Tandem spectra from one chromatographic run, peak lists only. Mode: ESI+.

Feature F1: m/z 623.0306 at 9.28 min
peakList <- data.frame(mz = c(204.978, 225.933, 227.924, 228.915, 229.921, 243.941, 245.937, 247.935, 267.940, 289.946, 331.952, 393.969, 540.002, 623.033),
  intensity = c(0.191, 0.310, 0.264, 0.158, 0.231, 0.197, 0.316, 0.170, 0.166, 0.202, 0.176, 0.323, 0.177, 1.000))

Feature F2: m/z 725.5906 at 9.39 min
peakList <- data.frame(mz = c(81.068, 91.053, 175.147, 309.283, 327.082, 381.231, 397.387, 411.363, 412.367, 643.401, 663.462, 664.451, 723.578, 725.592),
  intensity = c(0.017, 0.016, 0.017, 0.015, 0.015, 0.014, 0.041, 0.049, 0.024, 0.013, 0.028, 0.013, 0.022, 1.000))

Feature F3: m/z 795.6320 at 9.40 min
peakList <- data.frame(mz = c(81.031, 117.092, 204.086, 283.265, 284.267, 351.726, 409.767, 496.322, 497.325, 545.362, 554.876, 728.998, 793.620, 795.635),
  intensity = c(0.047, 0.040, 0.079, 0.080, 0.068, 0.045, 0.045, 0.103, 0.058, 0.041, 0.043, 0.040, 0.041, 1.000))

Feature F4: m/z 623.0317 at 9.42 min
peakList <- data.frame(mz = c(204.974, 227.928, 243.939, 245.936, 247.932, 248.915, 269.934, 289.945, 393.973, 413.979, 477.987, 540.003, 606.616, 623.035),
  intensity = c(0.184, 0.296, 0.398, 0.402, 0.237, 0.198, 0.259, 0.206, 0.214, 0.212, 0.262, 0.302, 0.226, 1.000))

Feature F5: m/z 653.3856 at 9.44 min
peakList <- data.frame(mz = c(123.115, 170.090, 253.101, 266.280, 267.286, 284.303, 337.103, 338.107, 632.637, 633.637, 634.638, 650.541, 650.642, 653.390),
  intensity = c(0.084, 0.064, 0.048, 0.066, 0.104, 0.075, 0.540, 0.060, 0.151, 0.099, 0.089, 0.178, 0.118, 1.000))

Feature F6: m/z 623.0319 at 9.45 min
peakList <- data.frame(mz = c(227.927, 229.921, 243.939, 245.938, 269.936, 284.298, 289.943, 331.952, 393.970, 477.988, 540.006, 558.023, 606.615, 623.029),
  intensity = c(0.767, 0.502, 0.541, 0.523, 0.447, 0.429, 0.520, 0.575, 0.881, 0.475, 1.000, 0.568, 0.454, 0.758))

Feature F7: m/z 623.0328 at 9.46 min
peakList <- data.frame(mz = c(225.931, 227.926, 245.936, 246.918, 247.929, 269.936, 287.950, 290.926, 329.955, 331.953, 393.973, 413.977, 606.612, 623.031),
  intensity = c(0.904, 0.511, 1.000, 0.483, 0.738, 0.556, 0.673, 0.635, 0.541, 0.665, 0.700, 0.624, 0.788, 0.954))

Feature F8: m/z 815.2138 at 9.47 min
peakList <- data.frame(mz = c(149.044, 221.084, 225.040, 239.094, 266.997, 281.051, 285.006, 299.060, 355.068, 356.073, 357.072, 359.031, 415.034, 813.646),
  intensity = c(0.218, 0.130, 0.122, 0.479, 0.172, 0.109, 0.149, 0.398, 0.490, 0.153, 0.124, 0.101, 0.105, 1.000))

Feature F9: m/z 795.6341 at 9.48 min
peakList <- data.frame(mz = c(107.083, 117.090, 159.121, 197.112, 215.147, 283.262, 309.274, 310.277, 361.243, 389.255, 467.310, 554.878, 698.492, 795.632),
  intensity = c(0.030, 0.031, 0.026, 0.037, 0.034, 0.059, 0.026, 0.040, 0.027, 0.028, 0.049, 0.031, 0.028, 1.000))

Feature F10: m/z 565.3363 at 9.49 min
peakList <- data.frame(mz = c(109.077, 115.077, 139.040, 185.150, 197.115, 227.090, 243.085, 280.271, 282.278, 283.262, 308.290, 310.312, 311.309, 565.334),
  intensity = c(0.037, 0.046, 0.040, 0.042, 0.045, 0.053, 0.037, 0.034, 0.088, 0.092, 0.041, 0.128, 0.072, 1.000))

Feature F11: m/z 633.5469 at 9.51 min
peakList <- data.frame(mz = c(82.065, 95.087, 107.080, 157.060, 157.104, 205.086, 234.185, 237.116, 264.264, 266.287, 524.990, 630.095, 631.529, 633.543),
  intensity = c(0.033, 0.039, 0.029, 0.028, 0.051, 0.029, 0.030, 0.041, 0.055, 0.046, 0.034, 0.034, 0.174, 1.000))

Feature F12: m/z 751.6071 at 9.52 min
peakList <- data.frame(mz = c(81.070, 153.092, 189.168, 191.077, 244.173, 251.167, 283.262, 284.265, 300.297, 471.323, 513.230, 749.496, 749.592, 751.607),
  intensity = c(0.025, 0.024, 0.023, 0.023, 0.029, 0.035, 0.129, 0.072, 0.023, 0.035, 0.022, 0.034, 0.040, 1.000))

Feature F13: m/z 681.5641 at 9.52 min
peakList <- data.frame(mz = c(79.066, 97.067, 117.090, 123.042, 140.068, 205.192, 217.161, 292.248, 337.105, 338.105, 365.140, 366.149, 679.470, 681.565),
  intensity = c(0.022, 0.023, 0.058, 0.025, 0.025, 0.019, 0.021, 0.019, 0.120, 0.035, 0.172, 0.035, 0.019, 1.000))

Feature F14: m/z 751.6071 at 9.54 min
peakList <- data.frame(mz = c(158.092, 168.133, 283.265, 284.276, 299.196, 373.014, 471.303, 473.982, 569.376, 635.359, 737.483, 749.573, 749.614, 751.606),
  intensity = c(0.018, 0.019, 0.108, 0.017, 0.017, 0.020, 0.030, 0.018, 0.017, 0.024, 0.021, 0.034, 0.024, 1.000))

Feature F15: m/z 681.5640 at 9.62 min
peakList <- data.frame(mz = c(117.089, 209.082, 283.265, 284.270, 309.277, 337.105, 365.136, 366.137, 367.169, 369.353, 628.753, 678.488, 679.556, 681.564),
  intensity = c(0.013, 0.010, 0.021, 0.009, 0.016, 0.053, 0.113, 0.014, 0.008, 0.011, 0.011, 0.009, 0.012, 1.000))

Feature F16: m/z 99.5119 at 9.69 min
peakList <- data.frame(mz = c(75.949, 79.001, 88.004, 89.000, 94.000, 97.008, 98.007),
  intensity = c(0.077, 0.290, 0.351, 0.105, 0.089, 1.000, 0.304))

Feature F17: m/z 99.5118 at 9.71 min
peakList <- data.frame(mz = c(78.998, 79.996, 83.973, 88.004, 97.009, 98.009),
  intensity = c(0.169, 0.076, 0.064, 0.604, 1.000, 0.453))

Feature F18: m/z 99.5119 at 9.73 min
peakList <- data.frame(mz = c(83.082, 89.000, 97.011, 98.006),
  intensity = c(0.370, 0.531, 1.000, 0.766))

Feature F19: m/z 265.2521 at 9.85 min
peakList <- data.frame(mz = c(77.034, 81.069, 87.044, 91.053, 97.100, 107.086, 117.959, 121.102, 125.096, 137.131, 149.133, 247.242, 248.199, 265.255),
  intensity = c(0.110, 0.135, 0.121, 0.113, 0.135, 0.207, 0.105, 0.196, 0.110, 0.116, 0.176, 0.201, 0.105, 1.000))

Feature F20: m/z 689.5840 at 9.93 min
peakList <- data.frame(mz = c(95.089, 193.083, 202.174, 260.279, 310.281, 318.182, 321.238, 322.246, 329.170, 334.146, 370.362, 371.226, 687.548, 689.587),
  intensity = c(0.078, 0.073, 0.060, 0.076, 0.107, 0.080, 0.323, 0.126, 0.058, 0.060, 0.090, 0.060, 0.068, 1.000))

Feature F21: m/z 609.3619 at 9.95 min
peakList <- data.frame(mz = c(95.088, 123.044, 139.038, 159.142, 170.053, 184.108, 247.236, 258.113, 265.102, 271.120, 327.238, 375.179, 564.365, 609.359),
  intensity = c(0.035, 0.040, 0.058, 0.040, 0.036, 0.044, 0.039, 0.056, 0.039, 0.040, 0.039, 0.043, 0.041, 1.000))

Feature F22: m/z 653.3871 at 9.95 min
peakList <- data.frame(mz = c(81.071, 158.133, 304.799, 319.170, 337.104, 338.107, 403.188, 649.777, 650.468, 650.553, 651.454, 651.500, 651.701, 653.385),
  intensity = c(0.040, 0.044, 0.041, 0.042, 0.492, 0.128, 0.043, 0.081, 0.044, 0.066, 0.042, 0.052, 0.060, 1.000))

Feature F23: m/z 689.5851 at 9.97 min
peakList <- data.frame(mz = c(95.085, 161.136, 197.077, 309.269, 321.240, 322.240, 337.099, 369.346, 467.804, 667.455, 686.430, 687.513, 687.545, 689.584),
  intensity = c(0.026, 0.021, 0.026, 0.023, 0.263, 0.044, 0.021, 0.022, 0.026, 0.028, 0.032, 0.029, 0.043, 1.000))

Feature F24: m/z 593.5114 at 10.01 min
peakList <- data.frame(mz = c(90.975, 93.071, 125.135, 135.119, 265.256, 273.258, 299.059, 310.312, 332.190, 422.211, 590.379, 590.513, 591.512, 593.511),
  intensity = c(0.103, 0.053, 0.092, 0.053, 0.050, 0.083, 0.096, 0.089, 0.053, 0.050, 0.081, 0.180, 0.072, 1.000))

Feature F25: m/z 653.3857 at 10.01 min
peakList <- data.frame(mz = c(79.064, 87.042, 90.975, 108.090, 214.114, 233.117, 264.275, 337.107, 338.110, 651.518, 651.570, 651.631, 651.702, 653.393),
  intensity = c(0.038, 0.037, 0.042, 0.082, 0.040, 0.044, 0.038, 0.418, 0.117, 0.061, 0.040, 0.054, 0.058, 1.000))

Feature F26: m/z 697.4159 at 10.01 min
peakList <- data.frame(mz = c(90.975, 186.091, 216.924, 272.111, 309.277, 324.272, 353.180, 359.170, 361.237, 449.302, 695.274, 695.492, 695.583, 697.415),
  intensity = c(0.052, 0.053, 0.064, 0.060, 0.066, 0.053, 0.071, 0.079, 0.132, 0.072, 0.060, 0.081, 0.333, 1.000))

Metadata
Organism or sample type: Homo sapiens
MS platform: maXis
Recent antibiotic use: <1 week
Material: stool
Extract: ethanol extraction
Data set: CMI - UVA Fecal Metabolomics 10.11.2018
Accession: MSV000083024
